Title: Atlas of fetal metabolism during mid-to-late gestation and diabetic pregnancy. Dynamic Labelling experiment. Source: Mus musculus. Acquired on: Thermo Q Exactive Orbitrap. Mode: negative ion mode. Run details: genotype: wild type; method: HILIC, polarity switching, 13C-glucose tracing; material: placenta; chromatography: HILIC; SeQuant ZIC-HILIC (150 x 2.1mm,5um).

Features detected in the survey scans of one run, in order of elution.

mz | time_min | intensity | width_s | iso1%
358.847 | 18.52 | 1.5e4 | 354 | -
347.858 | 18.52 | 9.1e3 | 65 | -
234.920 | 18.58 | 1.4e4 | 294 | -
520.807 | 18.69 | 2.3e4 | 316 | -
259.920 | 18.75 | 8.0e3 | 99 | -
274.891 | 18.81 | 9.7e3 | 41 | -
208.933 | 18.86 | 1.6e4 | 79 | -
367.853 | 18.86 | 9.7e3 | 27 | -
176.928 | 18.86 | 9.6e3 | 259 | -
476.818 | 18.92 | 3.8e4 | 340 | -
358.879 | 18.92 | 1.0e4 | 273 | -
430.859 | 18.92 | 1.0e4 | 34 | -
273.882 | 18.98 | 1.7e4 | 117 | -
134.893 | 18.98 | 9.0e3 | 44 | -
125.059 | 18.98 | 8.2e3 | 162 | -
186.160 | 19.04 | 1.7e4 | 74 | -
347.858 | 19.04 | 1.1e4 | 97 | -
234.871 | 19.04 | 1.0e4 | 77 | -
216.934 | 19.09 | 2.1e4 | 373 | -
240.870 | 19.09 | 1.7e4 | 97 | -
237.870 | 19.09 | 1.2e4 | 90 | -
378.856 | 19.15 | 1.6e4 | 359 | -
356.865 | 19.15 | 1.4e4 | 216 | -
178.902 | 19.15 | 1.0e4 | 124 | -
522.815 | 19.15 | 8.5e3 | 37 | -
376.859 | 19.20 | 1.5e5 | 379 | -
234.944 | 19.20 | 7.7e4 | 387 | -
416.852 | 19.20 | 4.3e4 | 257 | -
99.924 | 19.20 | 1.7e4 | 237 | -
166.060 | 19.20 | 1.7e4 | 81 | -
294.911 | 19.26 | 1.3e5 | 369 | -
195.905 | 19.26 | 1.0e5 | 114 | -
272.883 | 19.26 | 8.2e4 | 114 | -
342.871 | 19.26 | 3.5e4 | 264 | -
192.910 | 19.26 | 3.2e4 | 131 | -
196.902 | 19.26 | 2.6e4 | 117 | -
238.869 | 19.26 | 1.2e4 | 90 | -
131.070 | 19.26 | 9.9e3 | 401 | -
306.883 | 19.26 | 9.7e3 | 23 | -
117.927 | 19.31 | 8.1e4 | 160 | -
